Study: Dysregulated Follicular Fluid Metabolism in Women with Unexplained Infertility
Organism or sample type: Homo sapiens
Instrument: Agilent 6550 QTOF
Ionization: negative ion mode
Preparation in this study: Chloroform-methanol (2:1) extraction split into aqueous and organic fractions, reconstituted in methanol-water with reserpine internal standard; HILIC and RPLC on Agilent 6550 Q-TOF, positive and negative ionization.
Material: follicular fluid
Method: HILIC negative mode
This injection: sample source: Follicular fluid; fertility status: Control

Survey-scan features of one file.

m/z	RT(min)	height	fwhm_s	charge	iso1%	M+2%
292.0980	15.16	3.7e2	27	-	-	-
268.0763	15.16	3.6e2	7	-	-	-
545.2414	15.16	3.3e2	22	-	-	-
453.0593	15.16	2.7e2	28	-	-	-
111.0410	15.16	2.5e2	13	-	-	-
129.0154	15.17	8.0e2	39	-	-	-
370.1085	15.17	4.1e2	19	-	-	-
339.1138	15.17	3.9e2	19	-	-	-
334.1373	15.17	3.8e2	12	-	-	-
401.1209	15.17	3.5e2	16	-	-	-
258.0560	15.23	5.9e2	19	-	-	-
164.9225	15.23	4.7e2	30	-	-	-
412.1075	15.23	4.7e2	17	-	-	-
203.8266	15.23	4.4e2	21	-	-	-
328.0112	15.23	3.3e2	13	-	-	-
185.8711	15.23	3.0e2	12	-	-	-
221.8977	15.23	2.9e2	16	-	-	-
402.1279	15.27	7.6e2	31	-	-	-
601.2314	15.27	3.7e2	13	-	-	-
635.1109	15.27	3.4e2	9	-	-	-
371.0930	15.29	6.9e2	21	-	-	-
473.1726	15.29	5.0e2	22	-	-	-
544.2037	15.29	2.4e2	8	-	-	-
177.0353	15.30	1.6e3	319	-	-	-
250.0690	15.30	6.2e2	209	-	-	-
395.0919	15.30	5.5e2	76	-	-	-
442.5629	15.30	4.7e2	36	-	-	-
401.0724	15.30	3.5e2	21	-	-	-
179.0512	15.30	3.1e2	6	-	-	-
309.1099	15.30	2.8e2	13	-	-	-
132.9927	15.32	8.0e2	108	-	-	-
265.0869	15.32	6.7e2	92	-	-	-
321.0662	15.32	4.6e2	6	-	-	-
453.0674	15.32	4.5e2	82	-	-	-
197.0505	15.32	4.4e2	31	-	-	-
528.2154	15.32	4.0e2	22	-	-	-
126.0160	15.34	4.9e2	13	-	-	-
419.0689	15.34	4.4e2	31	-	-	-
123.8981	15.34	4.3e2	61	-	-	-
455.2034	15.34	4.3e2	72	-	-	-
137.0272	15.35	5.9e2	21	-	-	-
296.0255	15.35	4.4e2	12	-	-	-
328.0076	15.35	3.8e2	13	-	-	-
270.9318	15.35	3.5e2	13	-	-	-
146.0375	15.35	3.2e2	17	-	-	-
175.8342	15.37	8.0e2	34	-	-	-
254.0380	15.37	6.4e2	17	-	-	-
238.0448	15.37	5.5e2	35	-	-	-
343.1030	15.37	4.5e2	19	-	-	-
524.5592	15.37	3.3e2	12	-	-	-
350.1146	15.43	6.9e2	104	-	-	-
191.0146	15.43	5.4e2	17	-	-	-
299.0169	15.43	5.3e2	35	-	-	-
242.1692	15.43	4.6e2	25	-	-	-
310.0897	15.43	4.5e2	46	-	-	-
436.0640	15.46	8.8e2	149	2	55	-
260.8095	15.46	5.4e2	86	-	-	-
317.0219	15.46	4.9e2	23	-	-	-
432.1214	15.46	3.9e2	13	-	-	-
173.0051	15.48	7.1e2	47	-	-	-
128.0063	15.48	5.9e2	30	-	-	-
171.0092	15.48	5.9e2	13	-	-	-
190.9944	15.48	5.9e2	72	-	-	-
138.0156	15.48	4.8e2	42	-	-	-
147.0250	15.48	4.6e2	35	-	-	-
424.0836	15.48	4.3e2	46	-	-	-
474.1581	15.48	4.3e2	18	-	-	-
177.9019	15.48	4.2e2	14	-	-	-
118.9765	15.48	4.0e2	10	-	-	-
257.9139	15.48	3.2e2	12	-	-	-
207.0645	15.48	3.0e2	10	-	-	-
211.0593	15.48	3.0e2	11	-	-	-
251.0279	15.50	9.6e2	22	-	-	-
425.0804	15.50	6.6e2	42	-	-	-
337.9160	15.50	5.2e2	13	-	-	-
265.0839	15.50	5.2e2	24	-	-	-
450.0607	15.50	5.0e2	18	-	-	-
192.9578	15.50	4.0e2	16	-	-	-
504.1989	15.50	3.0e2	14	-	-	-
134.9715	15.51	1.1e3	198	-	-	-
292.0952	15.51	4.4e2	24	-	-	-
225.0361	15.53	5.8e2	20	-	-	-
457.1794	15.53	4.3e2	69	-	-	-
817.1271	15.53	4.2e2	41	-	-	-
170.0148	15.53	3.5e2	9	-	-	-
256.0541	15.55	6.6e2	38	-	-	-
333.0988	15.55	5.8e2	48	-	-	-
547.0675	15.55	5.2e2	27	-	-	-
270.9342	15.55	4.8e2	22	-	-	-
332.0629	15.55	3.8e2	4	-	-	-
437.1949	15.55	3.3e2	11	-	-	-
210.9256	15.56	9.9e2	111	-	-	-
351.0838	15.56	7.4e2	34	-	-	-
362.1246	15.56	7.0e2	12	-	-	-
218.0615	15.56	6.4e2	131	-	-	-
617.2896	15.56	5.8e2	114	-	-	-
289.0574	15.56	4.7e2	21	-	-	-
401.0704	15.56	4.7e2	41	-	-	-
233.9989	15.56	4.3e2	12	-	-	-
166.0466	15.56	3.9e2	11	-	-	-
156.8613	15.56	3.9e2	34	-	-	-
524.5602	15.56	3.8e2	12	-	-	-
401.1259	15.56	3.5e2	45	-	-	-
245.0374	15.56	3.1e2	20	-	-	-
193.0475	15.63	1.2e3	55	-	-	-
275.0460	15.63	1.1e3	73	-	-	-
207.0455	15.63	5.0e2	22	-	-	-
234.9816	15.63	3.4e2	21	-	-	-
365.0389	15.63	2.9e2	12	-	-	-
386.1447	15.63	2.8e2	24	-	-	-
229.1138	15.66	5.7e2	22	-	-	-
387.0927	15.66	4.2e2	6	-	-	-
263.0995	15.66	3.9e2	15	-	-	-
203.0508	15.66	3.7e2	21	-	-	-
257.0629	15.68	1.5e3	320	-	-	-
405.1717	15.68	5.0e2	35	-	-	-
501.1674	15.68	4.9e2	94	-	-	-
258.0608	15.68	3.7e2	14	-	-	-
460.1587	15.68	3.3e2	15	-	-	-
273.0311	15.69	5.3e2	13	-	-	-
259.9141	15.69	5.2e2	17	-	-	-
309.0414	15.69	4.8e2	31	-	-	-
254.0159	15.69	4.7e2	20	-	-	-
335.1200	15.69	4.6e2	56	-	-	-
461.1507	15.69	4.5e2	13	-	-	-
146.8614	15.69	4.5e2	23	-	-	-
471.1549	15.69	4.1e2	10	-	-	-
206.0333	15.69	3.9e2	25	-	-	-
221.8969	15.69	3.5e2	13	-	-	-
189.0181	15.71	1.0e3	178	-	-	-
339.1159	15.71	4.3e2	27	-	-	-
799.1158	15.71	3.8e2	18	-	-	-
231.9267	15.71	3.4e2	25	-	-	-
146.0410	15.71	3.3e2	17	-	-	-
391.0910	15.73	6.5e2	39	-	-	-
238.0457	15.73	5.3e2	29	-	-	-
323.0684	15.73	3.9e2	7	-	-	-
196.9893	15.73	3.4e2	16	-	-	-
402.1269	15.74	7.3e2	45	-	-	-
254.0381	15.74	5.8e2	13	-	-	-
433.1632	15.74	5.6e2	69	-	-	-
356.9870	15.74	4.8e2	12	-	-	-
115.0001	15.74	4.1e2	6	-	-	-
167.8311	15.74	3.1e2	15	-	-	-
305.1092	15.74	2.8e2	16	-	-	-
291.0275	15.76	6.1e2	39	-	-	-
437.0715	15.76	4.3e2	10	-	-	-
236.0994	15.76	3.9e2	44	-	-	-
328.0087	15.76	3.6e2	25	-	-	-
475.1666	15.76	3.2e2	16	-	-	-
404.1343	15.76	3.1e2	10	-	-	-
275.0421	15.82	8.4e2	42	-	-	-
378.0846	15.82	5.4e2	54	-	-	-
316.0529	15.82	5.1e2	13	-	-	-
671.0645	15.82	4.9e2	50	-	-	-
167.0160	15.82	4.3e2	18	-	-	-
144.8652	15.82	4.3e2	25	-	-	-
130.9619	15.82	3.8e2	25	-	-	-
153.0135	15.82	3.2e2	9	-	-	-
524.0580	15.86	6.5e2	26	-	-	-
502.2024	15.86	5.6e2	47	-	-	-
318.0512	15.86	5.0e2	9	-	-	-
298.0227	15.86	4.3e2	6	-	-	-
545.2412	15.86	3.9e2	27	-	-	-
132.8956	15.86	3.9e2	25	-	-	-
601.2330	15.86	3.6e2	38	-	-	-
560.1886	15.86	3.1e2	20	-	-	-
445.0589	15.88	5.1e2	36	-	-	-
263.8831	15.88	4.1e2	34	-	-	-
363.1352	15.88	4.0e2	23	-	-	-
309.1653	15.89	4.6e2	81	-	-	-
137.0306	15.91	7.8e2	99	-	-	-
290.0549	15.91	7.0e2	12	-	-	-
192.9591	15.91	3.9e2	14	-	-	-
220.1412	15.91	3.6e2	24	-	-	-
314.1395	15.91	3.6e2	12	-	-	-
473.5615	15.91	3.3e2	19	-	-	-
544.2109	15.91	3.3e2	28	-	-	-
677.0792	15.91	2.8e2	34	-	-	-
170.8291	15.93	1.2e3	103	-	-	-
442.0976	15.93	6.7e2	8	-	-	-
442.0622	15.93	6.4e2	5	2	76	-
179.0511	15.93	4.6e2	34	-	-	-
325.1791	15.93	3.0e2	14	-	-	-
171.0116	15.94	7.2e2	25	-	-	-
143.0303	15.94	6.9e2	50	-	-	-
330.9113	15.94	4.7e2	104	-	-	-
292.0987	15.94	3.5e2	20	-	-	-
504.2009	15.94	2.8e2	8	-	-	-
350.1145	15.96	7.3e2	30	-	-	-
473.1689	15.96	5.7e2	20	-	-	-
370.1110	15.96	3.8e2	23	-	-	-
233.9980	15.96	3.6e2	21	-	-	-
431.1159	16.02	5.5e2	20	-	-	-
524.5623	16.02	4.6e2	35	-	-	-
309.1057	16.02	3.4e2	15	-	-	-
273.0319	16.06	4.6e2	23	-	-	-
289.0613	16.07	6.2e2	63	-	-	-
203.8260	16.09	4.9e2	80	-	-	-
412.1065	16.09	4.7e2	27	-	-	-
